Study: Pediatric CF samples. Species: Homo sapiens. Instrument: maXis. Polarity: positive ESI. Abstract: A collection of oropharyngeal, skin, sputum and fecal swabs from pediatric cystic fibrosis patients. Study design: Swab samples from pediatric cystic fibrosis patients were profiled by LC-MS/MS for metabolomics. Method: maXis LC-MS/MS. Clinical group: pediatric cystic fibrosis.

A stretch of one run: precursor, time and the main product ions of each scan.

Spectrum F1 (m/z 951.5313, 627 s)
{"moz": [109.0951, 147.1046, 157.1150, 169.1240, 207.1709, 226.9583, 251.1796, 265.1486, 303.1888, 309.2742, 337.1084, 350.2579, 379.3192, 389.2249, 425.3654, 455.0948, 616.4798, 621.4119, 648.4756, 651.3635, 652.3547, 754.4055, 779.5554, 853.5699, 873.6141, 874.0970, 894.5012, 895.4792, 947.1686, 947.6856, 948.5668, 948.6369, 948.6899, 949.4774, 949.5670, 951.5310],
 "int": [33, 32, 37, 29, 34, 30, 29, 37, 27, 29, 28, 31, 34, 31, 49, 29, 30, 52, 32, 34, 53, 29, 34, 40, 82, 33, 38, 51, 29, 38, 36, 30, 51, 36, 130, 1000]}

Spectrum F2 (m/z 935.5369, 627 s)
{"moz": [135.0797, 144.0848, 195.8772, 201.1566, 207.0237, 227.2226, 273.1852, 307.2631, 367.1542, 395.0195, 395.0855, 396.0302, 397.2647, 413.0370, 414.0319, 431.0476, 432.2373, 459.3441, 469.0980, 470.0912, 503.2849, 507.3936, 523.1355, 525.1567, 543.1822, 580.2188, 581.2488, 583.4353, 619.3992, 711.3564, 842.5006, 874.5906, 931.7169, 932.7023, 933.6645, 935.5376],
 "int": [37, 34, 30, 33, 39, 39, 32, 38, 40, 222, 35, 46, 30, 229, 46, 31, 30, 31, 194, 31, 38, 31, 39, 252, 40, 36, 74, 52, 37, 74, 37, 34, 39, 30, 31, 1000]}

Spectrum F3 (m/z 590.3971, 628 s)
{"moz": [99.0783, 173.1127, 176.1428, 215.1403, 233.1766, 234.1768, 246.1715, 255.1544, 273.1863, 283.2592, 307.1908, 313.1965, 317.1740, 318.1791, 351.2065, 371.2348, 380.7448, 389.2521, 390.2532, 391.2620, 447.2866, 487.3233, 503.3144, 505.3354, 525.3455, 563.3716, 587.4200, 587.4633, 587.5440, 588.4330, 588.5532, 590.3995],
 "int": [106, 90, 113, 108, 189, 102, 96, 103, 87, 171, 291, 234, 237, 102, 89, 115, 123, 354, 110, 98, 220, 128, 92, 479, 136, 362, 260, 209, 448, 283, 231, 1000]}

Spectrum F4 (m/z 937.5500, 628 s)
{"moz": [101.0879, 157.0962, 160.1122, 221.1432, 235.1294, 264.1715, 305.2090, 315.0415, 323.2555, 337.1080, 395.0248, 396.0264, 403.2802, 414.0315, 429.2910, 469.0972, 475.3708, 491.3952, 502.3152, 526.1622, 527.1938, 583.2298, 605.4226, 655.2920, 656.2967, 682.5124, 712.3610, 767.3956, 842.4849, 907.9138, 933.7134, 935.5336, 935.6414, 935.6962, 935.8159, 937.5499],
 "int": [13, 13, 11, 14, 11, 12, 11, 12, 12, 14, 23, 22, 11, 18, 10, 16, 16, 13, 10, 15, 11, 12, 16, 11, 11, 11, 21, 13, 13, 11, 17, 437, 23, 37, 13, 1000]}

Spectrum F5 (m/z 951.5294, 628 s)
{"moz": [81.0698, 157.1183, 206.8925, 219.0580, 226.9497, 272.1783, 294.0381, 309.3037, 310.8336, 325.2722, 326.2805, 331.2244, 338.1003, 391.9954, 445.2215, 446.2932, 594.4764, 627.4830, 653.3349, 680.4615, 737.5056, 782.5767, 795.5403, 871.1021, 873.0992, 873.6104, 874.1193, 874.5955, 947.7153, 948.5343, 948.6399, 948.7386, 949.5491, 949.7391, 949.8259, 951.5243],
 "int": [34, 50, 32, 35, 45, 29, 28, 29, 28, 30, 28, 29, 41, 30, 28, 35, 47, 30, 38, 29, 44, 30, 54, 35, 45, 39, 36, 64, 40, 45, 29, 69, 170, 69, 28, 1000]}

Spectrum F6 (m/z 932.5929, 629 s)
{"moz": [95.0807, 113.0566, 117.0880, 169.1180, 235.1250, 257.0260, 393.0068, 395.0240, 411.0219, 411.0924, 412.0258, 413.0336, 414.0348, 431.0403, 451.0861, 467.0809, 468.0808, 469.0922, 470.0984, 523.1481, 525.1605, 526.1642, 533.1991, 579.2028, 581.2230, 599.2341, 607.2607, 655.2986, 656.2935, 709.3372, 711.3549, 712.3644, 841.5007, 842.4993, 929.6531, 930.6996],
 "int": [70, 190, 71, 98, 66, 81, 269, 583, 465, 69, 94, 1000, 321, 120, 170, 415, 110, 607, 302, 511, 729, 122, 73, 179, 335, 100, 79, 319, 75, 89, 177, 168, 165, 131, 151, 99]}

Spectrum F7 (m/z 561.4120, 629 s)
{"moz": [94.0684, 109.0960, 124.0830, 133.0882, 146.0979, 155.1432, 163.0677, 163.1444, 165.0488, 167.0637, 187.1497, 203.1395, 205.0887, 211.1137, 228.2109, 233.1768, 237.1523, 258.1884, 273.2350, 275.1230, 275.1563, 282.2773, 293.2138, 305.1822, 320.2327, 338.1185, 366.1477, 442.3353, 527.4127, 559.3832, 559.5132, 561.4092],
 "int": [41, 58, 36, 41, 45, 40, 62, 49, 47, 53, 45, 38, 51, 43, 50, 36, 36, 35, 36, 66, 80, 55, 40, 41, 33, 49, 35, 44, 39, 146, 323, 1000]}

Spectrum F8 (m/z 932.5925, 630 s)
{"moz": [393.0066, 394.0097, 395.0227, 396.0240, 411.0177, 412.0077, 413.0353, 414.0393, 467.0798, 469.0983, 470.1020, 477.1317, 489.2089, 523.1443, 524.1479, 525.1596, 526.1614, 527.1643, 551.2268, 579.1987, 580.2222, 581.2224, 599.2288, 653.2688, 654.2864, 655.2917, 663.3217, 663.3585, 709.3605, 710.3511, 711.3571, 712.3615, 765.4028, 839.4647, 841.4939, 928.6271],
 "int": [359, 95, 897, 105, 511, 101, 885, 197, 313, 1000, 180, 124, 101, 367, 192, 779, 266, 79, 68, 184, 64, 304, 118, 84, 112, 331, 108, 70, 79, 77, 390, 147, 128, 64, 273, 64]}

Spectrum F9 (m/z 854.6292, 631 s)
{"moz": [87.0356, 99.0736, 105.0661, 117.0865, 157.1197, 159.1372, 175.1297, 195.1453, 204.1508, 215.1629, 227.1264, 233.1708, 234.1752, 251.1840, 273.1783, 321.2329, 365.1349, 367.2638, 389.2498, 400.9594, 417.2362, 418.2566, 421.3507, 438.7739, 447.2893, 475.2858, 563.3773, 621.4151, 679.4673, 732.5446, 737.4895, 795.5482, 851.2425, 851.6176, 852.6065, 854.6271],
 "int": [86, 81, 104, 171, 242, 119, 428, 159, 77, 103, 155, 211, 264, 84, 117, 78, 77, 81, 167, 78, 153, 92, 86, 75, 107, 91, 79, 95, 136, 145, 121, 97, 75, 153, 101, 1000]}

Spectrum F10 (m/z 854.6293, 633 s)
{"moz": [97.0578, 99.0733, 115.0704, 117.0863, 171.0962, 175.1284, 200.1155, 203.1253, 215.1609, 233.1857, 251.1241, 251.2025, 291.2177, 293.7202, 365.1382, 389.2531, 407.2962, 417.2317, 447.2914, 451.1221, 465.3363, 475.2924, 506.3492, 517.3766, 533.3245, 591.3685, 622.4074, 649.3996, 679.4576, 708.4384, 737.4856, 755.0373, 851.6376, 851.6968, 852.6125, 854.6351],
 "int": [89, 99, 135, 351, 82, 300, 97, 122, 129, 91, 62, 78, 86, 74, 90, 81, 102, 129, 63, 69, 86, 96, 72, 64, 67, 90, 72, 63, 68, 77, 151, 70, 88, 77, 141, 1000]}

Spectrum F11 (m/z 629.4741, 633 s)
{"moz": [111.0773, 121.0930, 133.0946, 137.0898, 153.0922, 153.1254, 165.1006, 179.1088, 189.1376, 191.0039, 203.0624, 221.1835, 227.2025, 233.1189, 251.1256, 259.1880, 265.1753, 283.2550, 319.0472, 319.1789, 325.1971, 343.1867, 345.2009, 346.2014, 372.2187, 377.2325, 411.3603, 412.3688, 420.3792, 432.0774, 457.3553, 561.4141, 585.4395, 626.5026, 627.4530, 629.4741],
 "int": [80, 76, 86, 78, 76, 81, 81, 107, 66, 72, 100, 65, 74, 83, 67, 65, 77, 67, 85, 74, 71, 128, 1000, 166, 67, 110, 254, 156, 69, 72, 82, 316, 70, 89, 157, 503]}

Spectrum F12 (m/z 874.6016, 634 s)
{"moz": [99.0755, 117.0868, 157.1174, 159.1350, 175.1286, 186.1189, 215.1418, 233.1723, 244.1603, 273.1848, 291.2079, 302.2092, 331.2200, 389.2482, 390.2533, 445.2711, 447.2981, 505.3320, 559.5135, 561.4128, 562.4139, 563.3758, 621.4210, 622.4210, 679.4597, 681.4653, 737.5005, 795.5419, 796.5527, 853.5778, 863.6120, 871.1242, 871.6329, 872.1260, 872.6138, 874.6006],
 "int": [215, 399, 280, 257, 572, 337, 361, 417, 295, 356, 122, 250, 250, 312, 150, 130, 322, 239, 207, 645, 233, 326, 504, 308, 478, 126, 298, 239, 127, 239, 126, 646, 692, 503, 329, 1000]}

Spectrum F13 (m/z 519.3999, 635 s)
{"moz": [105.0669, 149.0117, 175.0931, 177.0509, 207.0920, 209.1129, 217.1156, 218.1217, 231.1685, 235.1272, 236.1305, 251.1252, 309.2037, 431.3507, 484.3788, 485.3662, 501.3900, 502.4017, 517.2832, 517.3770, 517.4183, 519.4028],
 "int": [94, 98, 53, 83, 87, 130, 90, 62, 61, 1000, 215, 68, 64, 74, 78, 59, 119, 58, 74, 116, 68, 945]}

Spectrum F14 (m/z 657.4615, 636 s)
{"moz": [89.0558, 111.0755, 133.0813, 135.0961, 163.0689, 174.0971, 185.1186, 188.1480, 190.1243, 215.1730, 233.0692, 234.0749, 249.0311, 261.1087, 282.2805, 283.2542, 301.2914, 309.2733, 311.2934, 315.1479, 353.2280, 357.1562, 375.1792, 401.2279, 402.2254, 403.2376, 404.2426, 454.3763, 541.3820, 589.6208, 617.4548, 654.5342, 655.4467, 655.4993, 655.5378, 657.4629],
 "int": [93, 95, 72, 81, 90, 72, 75, 77, 103, 99, 237, 78, 76, 176, 133, 93, 75, 118, 136, 79, 75, 72, 118, 1000, 72, 73, 89, 91, 82, 87, 104, 587, 99, 99, 203, 813]}

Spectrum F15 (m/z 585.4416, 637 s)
{"moz": [117.0902, 135.0708, 136.1172, 149.1263, 153.0874, 163.1477, 203.1705, 227.1957, 238.1629, 263.1685, 277.1806, 282.2433, 297.2148, 299.1510, 299.3198, 300.1547, 301.1426, 301.2208, 327.1504, 329.1972, 330.2131, 343.2944, 383.3279, 390.9630, 397.3429, 398.3457, 411.3624, 412.3711, 413.3622, 429.3976, 445.2731, 445.3505, 448.3009, 506.3114, 563.3665, 583.4588],
 "int": [154, 85, 70, 160, 158, 124, 68, 100, 97, 89, 77, 81, 91, 126, 72, 83, 138, 126, 81, 114, 95, 83, 71, 68, 739, 184, 1000, 167, 198, 68, 85, 85, 73, 71, 118, 183]}

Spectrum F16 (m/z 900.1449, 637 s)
{"moz": [99.0757, 101.0914, 115.0712, 117.0852, 157.1180, 159.1337, 175.1293, 186.1201, 215.1472, 233.1749, 271.2096, 273.1866, 289.1968, 291.2107, 302.2071, 309.2774, 331.2086, 349.2501, 407.2991, 447.2932, 503.3138, 505.3329, 558.4136, 621.4190, 674.5114, 679.4573, 732.5402, 737.4851, 738.4953, 795.5623, 853.5892, 897.6594, 897.7278, 898.1671, 898.5698, 900.1388],
 "int": [458, 182, 286, 786, 709, 227, 961, 310, 346, 489, 180, 385, 231, 457, 347, 216, 206, 193, 396, 359, 206, 248, 288, 234, 318, 206, 196, 310, 196, 281, 229, 476, 195, 439, 238, 1000]}

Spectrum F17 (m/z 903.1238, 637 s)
{"moz": [115.0738, 117.0850, 118.0891, 157.1187, 159.1326, 175.1286, 177.1154, 186.1219, 215.1399, 215.1599, 233.1691, 244.1595, 273.1887, 291.2153, 390.2404, 447.2866, 487.3184, 493.3271, 505.3312, 559.5110, 561.4164, 621.4189, 622.4275, 661.4401, 679.4533, 680.4670, 737.4968, 853.5942, 899.6109, 899.7099, 900.1469, 900.5666, 900.6401, 900.7603, 901.1484, 903.1224],
 "int": [93, 228, 101, 150, 136, 185, 96, 117, 157, 177, 295, 159, 201, 112, 120, 137, 94, 89, 191, 165, 166, 203, 95, 150, 319, 112, 98, 186, 227, 94, 477, 137, 745, 118, 197, 1000]}

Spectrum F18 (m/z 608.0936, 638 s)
{"moz": [99.0799, 101.0930, 115.0674, 117.0882, 125.1002, 137.1013, 157.1218, 175.1299, 186.1185, 209.1243, 233.1734, 291.2175, 309.1933, 313.1912, 337.0973, 365.1213, 371.2409, 372.2392, 380.7415, 389.2552, 410.7754, 414.3820, 438.2862, 438.7818, 445.2731, 447.2955, 487.3167, 505.3209, 505.3449, 552.3759, 561.3510, 563.3959, 603.9150, 605.3704, 605.4502, 606.4645],
 "int": [274, 287, 423, 430, 274, 317, 278, 701, 299, 253, 524, 248, 248, 331, 478, 225, 253, 294, 301, 600, 251, 253, 372, 596, 333, 906, 322, 416, 354, 269, 508, 487, 248, 237, 1000, 354]}

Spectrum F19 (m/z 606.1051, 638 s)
{"moz": [108.0800, 115.0702, 117.0879, 135.0311, 135.1188, 144.1071, 156.0909, 157.1096, 176.1274, 186.1197, 209.1102, 215.1571, 227.0914, 233.1738, 279.2250, 331.2039, 365.1346, 366.1497, 380.2389, 380.2657, 389.2416, 395.3699, 429.2848, 438.2854, 447.2886, 448.2935, 467.8072, 505.3298, 506.3397, 563.3765, 603.4278, 603.5111, 604.4160, 604.4602],
 "int": [297, 275, 696, 242, 351, 215, 225, 262, 238, 455, 223, 269, 209, 467, 221, 409, 1000, 279, 302, 221, 430, 211, 256, 333, 676, 401, 411, 634, 256, 419, 990, 382, 572, 640]}

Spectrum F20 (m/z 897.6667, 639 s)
{"moz": [99.0762, 101.0906, 115.0721, 117.0875, 157.1205, 159.1345, 175.1301, 186.1200, 206.1339, 215.1412, 233.1705, 234.1745, 244.1633, 255.1495, 270.7080, 273.1819, 291.2155, 299.7236, 302.2045, 307.2617, 331.2215, 349.2587, 389.2588, 407.2979, 447.2914, 505.3325, 523.3776, 621.4169, 622.4202, 679.4551, 737.5165, 796.5527, 853.5765, 894.7152, 895.7123, 897.6672],
 "int": [139, 226, 424, 526, 478, 329, 714, 177, 169, 388, 1000, 260, 469, 152, 183, 449, 495, 144, 263, 182, 219, 223, 288, 208, 185, 229, 156, 313, 138, 229, 176, 162, 138, 298, 245, 543]}

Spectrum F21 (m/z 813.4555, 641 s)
{"moz": [158.1136, 175.1503, 231.2086, 238.1439, 261.2197, 268.3117, 279.1164, 279.2300, 291.1023, 323.1109, 323.2047, 331.2372, 337.1018, 338.1080, 338.2288, 359.1735, 365.1398, 437.2792, 440.3735, 473.3835, 499.3391, 500.3407, 501.3464, 533.4489, 536.3284, 634.5746, 635.5862, 652.5914, 653.5939, 654.5842, 679.3964, 809.5966, 809.6691, 810.5900, 810.6979, 811.6295],
 "int": [43, 41, 40, 40, 38, 46, 40, 71, 42, 73, 40, 50, 785, 63, 67, 43, 77, 41, 79, 52, 1000, 245, 88, 51, 40, 256, 101, 129, 64, 38, 43, 56, 47, 86, 41, 322]}

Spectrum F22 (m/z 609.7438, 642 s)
{"moz": [117.0867, 157.1167, 175.1296, 186.1186, 215.1474, 233.1710, 244.1617, 255.1486, 273.1782, 291.2098, 313.1990, 331.2062, 337.1001, 351.2186, 371.2436, 371.2670, 380.2402, 389.2469, 409.2643, 409.7722, 445.2789, 447.2908, 448.2944, 467.3092, 487.3206, 504.3134, 505.3285, 506.3484, 545.3660, 563.3718, 564.3809, 607.4175, 607.4742, 607.5110, 609.7430],
 "int": [255, 139, 174, 234, 79, 303, 94, 162, 98, 109, 90, 126, 94, 109, 87, 80, 189, 615, 246, 150, 93, 596, 93, 111, 84, 99, 394, 163, 124, 324, 133, 135, 152, 187, 1000]}

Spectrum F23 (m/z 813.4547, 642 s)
{"moz": [93.0627, 95.0800, 100.0385, 152.1128, 157.1231, 179.1449, 198.1267, 215.0935, 233.0663, 261.2187, 263.1305, 279.2482, 283.0904, 296.2543, 335.2246, 337.1003, 338.1071, 339.1060, 345.2528, 365.1271, 391.2977, 499.3392, 500.3425, 501.3546, 501.4202, 531.4187, 598.5582, 634.5750, 635.5903, 652.5865, 653.5922, 809.5950, 809.6296, 810.5961, 810.6766, 811.6192],
 "int": [37, 34, 37, 35, 35, 36, 35, 37, 35, 37, 43, 105, 36, 35, 36, 587, 135, 61, 40, 42, 38, 1000, 269, 62, 35, 56, 63, 309, 84, 70, 122, 61, 77, 58, 82, 238]}

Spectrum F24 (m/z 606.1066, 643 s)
{"moz": [115.0700, 117.0881, 157.1178, 175.1290, 186.1212, 215.1527, 226.9486, 233.1708, 291.2109, 313.1963, 313.7046, 318.1685, 331.2067, 351.2179, 372.2441, 380.2419, 387.2348, 389.2488, 390.2520, 407.2940, 409.2628, 409.7615, 445.2742, 447.2921, 448.2948, 496.3350, 505.3326, 506.3380, 525.3533, 561.3555, 563.3754, 564.3760, 602.4440, 603.4526, 604.4622],
 "int": [397, 635, 474, 1000, 402, 226, 260, 768, 168, 203, 231, 219, 249, 193, 274, 179, 234, 685, 250, 176, 333, 270, 204, 862, 168, 235, 930, 473, 180, 217, 533, 369, 297, 457, 286]}

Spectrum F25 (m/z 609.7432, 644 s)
{"moz": [117.0869, 157.1186, 175.1295, 186.1253, 233.1747, 244.1680, 291.2122, 313.1960, 322.2144, 351.2299, 351.7295, 371.2428, 380.2451, 389.2506, 409.2658, 409.7816, 410.2653, 429.2906, 447.2906, 467.3195, 467.8051, 496.3238, 496.8216, 503.3213, 505.3282, 506.3369, 516.8499, 561.3515, 563.3738, 564.3860, 583.3868, 607.5176, 609.7447],
 "int": [485, 176, 337, 92, 127, 115, 108, 114, 90, 127, 125, 202, 207, 433, 263, 98, 82, 82, 505, 87, 173, 88, 100, 202, 404, 103, 94, 102, 219, 126, 97, 158, 1000]}

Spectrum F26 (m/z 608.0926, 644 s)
{"moz": [87.0382, 99.0763, 115.0716, 117.0879, 157.1195, 175.1292, 186.1208, 197.1117, 233.1708, 273.1840, 291.2133, 313.1965, 331.2109, 342.2190, 351.2236, 371.2410, 380.2431, 387.2302, 389.2510, 409.2643, 438.2882, 445.2756, 447.2936, 448.2966, 467.3044, 496.3294, 505.3344, 506.3292, 525.3514, 563.3760, 564.3802, 605.4555],
 "int": [110, 137, 282, 447, 264, 631, 228, 103, 462, 178, 200, 152, 163, 143, 107, 117, 144, 162, 633, 289, 218, 155, 1000, 195, 119, 114, 547, 148, 109, 400, 176, 187]}

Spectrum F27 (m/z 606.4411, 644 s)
{"moz": [115.0694, 117.0875, 157.1173, 175.1291, 186.1195, 215.1481, 233.1745, 251.1862, 273.1911, 291.2124, 313.1950, 331.2057, 337.1046, 367.2619, 369.2496, 371.2422, 380.2437, 387.2333, 389.2488, 409.2606, 438.2835, 447.2906, 448.2943, 487.3291, 496.3324, 505.3317, 506.3398, 561.3531, 562.3594, 563.3791, 564.3794, 603.4567, 604.4508],
 "int": [148, 676, 295, 638, 205, 130, 654, 179, 173, 294, 146, 208, 177, 120, 123, 177, 150, 270, 649, 271, 359, 1000, 192, 140, 266, 693, 279, 140, 150, 750, 205, 365, 159]}

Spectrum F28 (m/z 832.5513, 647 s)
{"moz": [99.0801, 100.0806, 123.0380, 175.0257, 175.1325, 182.8880, 191.1831, 207.1325, 239.1559, 251.1229, 331.2059, 365.1363, 378.3826, 385.3016, 443.3423, 457.3549, 485.4087, 515.3824, 517.3800, 519.4280, 547.4098, 549.4388, 616.5602, 631.4190, 634.5922, 764.5668, 764.6513, 765.5662, 766.5660, 777.5982, 827.5523, 828.5856, 829.5560, 829.6064, 830.5762, 832.5518],
 "int": [38, 44, 41, 41, 102, 49, 57, 41, 41, 46, 41, 96, 43, 39, 43, 39, 39, 39, 49, 64, 62, 53, 44, 57, 40, 1000, 46, 330, 115, 43, 46, 44, 38, 121, 70, 52]}

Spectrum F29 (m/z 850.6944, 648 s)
{"moz": [97.0604, 105.0635, 133.0823, 134.0913, 137.0945, 153.1212, 175.1277, 175.1614, 183.2119, 198.9949, 233.1178, 233.1754, 281.0138, 289.1933, 289.2528, 307.2624, 308.2618, 323.2535, 324.2217, 324.2592, 331.2506, 334.3227, 363.2983, 393.3133, 413.3745, 499.3176, 505.3559, 565.4199, 738.5125, 786.5660, 846.6050, 847.6035, 847.6892, 848.6584, 848.8762, 850.6846],
 "int": [71, 70, 201, 76, 78, 78, 76, 73, 72, 77, 70, 175, 77, 77, 87, 1000, 383, 173, 75, 95, 80, 86, 77, 76, 122, 72, 92, 129, 81, 90, 87, 74, 161, 90, 73, 235]}

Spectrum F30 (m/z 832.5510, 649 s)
{"moz": [105.0658, 117.0853, 157.1184, 165.1609, 219.1674, 226.9548, 236.1757, 260.2355, 261.2187, 267.1263, 291.2161, 309.2744, 396.3560, 410.2796, 511.3224, 517.3773, 517.4099, 525.3511, 545.3798, 547.4106, 548.4412, 549.4244, 550.4293, 593.4653, 629.4418, 634.5676, 640.4437, 653.5862, 667.5662, 764.5679, 765.5653, 767.6272, 829.6071, 829.6666, 830.6203, 830.7271],
 "int": [137, 144, 84, 88, 85, 81, 85, 81, 84, 99, 152, 93, 86, 91, 81, 94, 84, 80, 99, 89, 92, 240, 91, 91, 165, 83, 84, 98, 90, 1000, 844, 91, 199, 172, 184, 90]}

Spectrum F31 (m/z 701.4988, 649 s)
{"moz": [107.0784, 122.0528, 124.0862, 153.0905, 157.0830, 186.0871, 187.1454, 212.1626, 214.0594, 221.0795, 225.0997, 253.0992, 259.1425, 279.1601, 293.2133, 301.2081, 311.2931, 333.1638, 339.3147, 344.2313, 347.1898, 378.2482, 389.1745, 415.2084, 415.3080, 417.2218, 430.3283, 445.3517, 631.4252, 661.9243, 697.5681, 698.5085, 698.5595, 699.4828, 699.5593, 701.4905],
 "int": [62, 57, 106, 72, 82, 65, 68, 57, 61, 85, 60, 55, 65, 71, 73, 57, 542, 55, 66, 60, 135, 55, 55, 77, 57, 326, 65, 57, 191, 59, 65, 61, 85, 272, 121, 1000]}

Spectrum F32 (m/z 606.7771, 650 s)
{"moz": [99.0748, 101.0921, 115.0726, 117.0850, 118.0894, 137.1014, 157.1194, 175.1321, 186.1189, 215.1405, 233.1740, 273.1822, 291.2179, 331.2111, 371.2408, 380.2425, 381.3507, 387.2390, 389.2467, 390.2495, 409.2606, 425.3135, 438.2856, 447.2943, 448.2959, 467.3073, 487.3355, 496.3223, 505.3356, 506.3386, 561.3716, 563.3815, 564.3805, 603.4007, 603.4560, 604.4598],
 "int": [153, 196, 224, 441, 164, 202, 330, 824, 551, 296, 812, 212, 239, 433, 203, 313, 158, 235, 722, 200, 243, 159, 223, 1000, 368, 196, 188, 207, 796, 381, 182, 595, 454, 168, 325, 201]}

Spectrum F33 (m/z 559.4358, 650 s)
{"moz": [79.0657, 113.0537, 132.0856, 139.0707, 159.1097, 221.1540, 245.2287, 251.1425, 261.1430, 262.1542, 273.1535, 275.1602, 276.1622, 279.1989, 283.2620, 288.9373, 301.1855, 303.1937, 312.2791, 411.3587, 556.5136, 557.4328, 559.4346],
 "int": [34, 24, 23, 24, 40, 24, 33, 27, 217, 31, 26, 1000, 128, 25, 23, 25, 34, 30, 23, 30, 21, 27, 217]}

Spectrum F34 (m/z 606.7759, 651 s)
{"moz": [117.0857, 157.1165, 175.1311, 186.1195, 206.1351, 215.1410, 233.1725, 291.2110, 313.1981, 319.1889, 320.1888, 331.2071, 365.1322, 371.2375, 380.2465, 389.2495, 429.2801, 438.2831, 445.2753, 447.2919, 448.2976, 467.8037, 487.3233, 496.3351, 505.3347, 506.3423, 516.3472, 554.8825, 561.3560, 563.3718, 564.3742, 603.4062, 603.4508, 604.4626],
 "int": [525, 377, 574, 238, 147, 159, 748, 326, 215, 189, 130, 363, 132, 155, 187, 738, 211, 168, 224, 912, 239, 259, 233, 163, 1000, 316, 141, 141, 163, 726, 182, 152, 370, 554]}

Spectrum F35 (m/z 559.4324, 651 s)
{"moz": [123.0745, 133.1305, 173.1017, 211.1787, 217.1963, 249.1534, 261.1437, 262.1436, 275.1591, 276.1618, 277.1636, 293.2427, 313.2127, 338.0980, 343.0149, 411.3673, 419.2648, 557.4137, 557.4773, 559.4298],
 "int": [28, 26, 22, 23, 28, 24, 121, 22, 1000, 218, 59, 41, 23, 20, 20, 23, 23, 72, 27, 191]}

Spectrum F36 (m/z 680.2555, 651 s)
{"moz": [337.1031, 338.1075, 365.1349, 366.1395, 367.1417, 677.4888, 677.5614],
 "int": [459, 44, 1000, 270, 34, 25, 25]}

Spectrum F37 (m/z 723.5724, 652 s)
{"moz": [107.0775, 123.0789, 137.0944, 149.1313, 153.0870, 157.1344, 159.1360, 173.1470, 193.0970, 197.1325, 207.1791, 214.1533, 228.1458, 231.1902, 233.1671, 241.2118, 251.1540, 255.2294, 261.1095, 262.2504, 271.9768, 308.2664, 328.3086, 377.2273, 428.3213, 499.2835, 597.4464, 659.5023, 706.6378, 720.5229, 720.5916, 720.8761, 721.4685, 721.5497, 721.6205, 723.5751],
 "int": [83, 100, 83, 89, 86, 87, 95, 96, 96, 89, 89, 119, 83, 198, 201, 154, 85, 95, 85, 121, 91, 94, 107, 104, 92, 102, 102, 94, 176, 144, 123, 100, 85, 559, 91, 1000]}

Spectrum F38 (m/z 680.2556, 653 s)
{"moz": [337.1042, 338.1058, 365.1338, 366.1365, 367.1342, 643.4249, 644.4372, 677.4940, 678.6033],
 "int": [492, 105, 1000, 306, 24, 46, 22, 37, 23]}

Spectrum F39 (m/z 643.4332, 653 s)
{"moz": [122.0615, 147.1120, 163.0716, 176.1320, 177.1077, 181.1138, 183.1003, 199.0887, 233.0719, 242.9455, 253.0682, 283.2577, 293.2084, 303.1556, 310.1335, 314.1911, 325.2050, 327.2281, 330.1482, 333.1737, 337.1029, 337.2475, 347.2098, 361.2013, 363.2578, 385.2357, 387.2804, 411.3618, 412.3595, 483.3564, 484.3750, 496.8337, 640.6207, 641.4253, 641.4778, 643.4305],
 "int": [31, 29, 44, 28, 48, 27, 38, 28, 300, 33, 37, 76, 26, 26, 43, 28, 31, 26, 26, 35, 38, 26, 30, 56, 26, 80, 36, 108, 36, 26, 27, 26, 38, 35, 100, 1000]}

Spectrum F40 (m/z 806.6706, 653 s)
{"moz": [89.0563, 107.0609, 119.0782, 173.1302, 197.1288, 215.1785, 217.1509, 261.2588, 263.2350, 301.1759, 307.2617, 308.2651, 309.2831, 311.2849, 323.2538, 337.1087, 341.1650, 366.1378, 377.3233, 396.3735, 425.3584, 490.3606, 531.4095, 533.8317, 549.4191, 643.4485, 671.4516, 802.5599, 802.8884, 803.2115, 803.2572, 803.5667, 803.6089, 804.5649, 804.6576, 806.6677],
 "int": [83, 82, 72, 79, 63, 101, 70, 72, 152, 72, 1000, 66, 72, 100, 380, 89, 66, 84, 97, 65, 63, 61, 67, 69, 160, 96, 63, 79, 132, 190, 80, 156, 156, 180, 94, 204]}
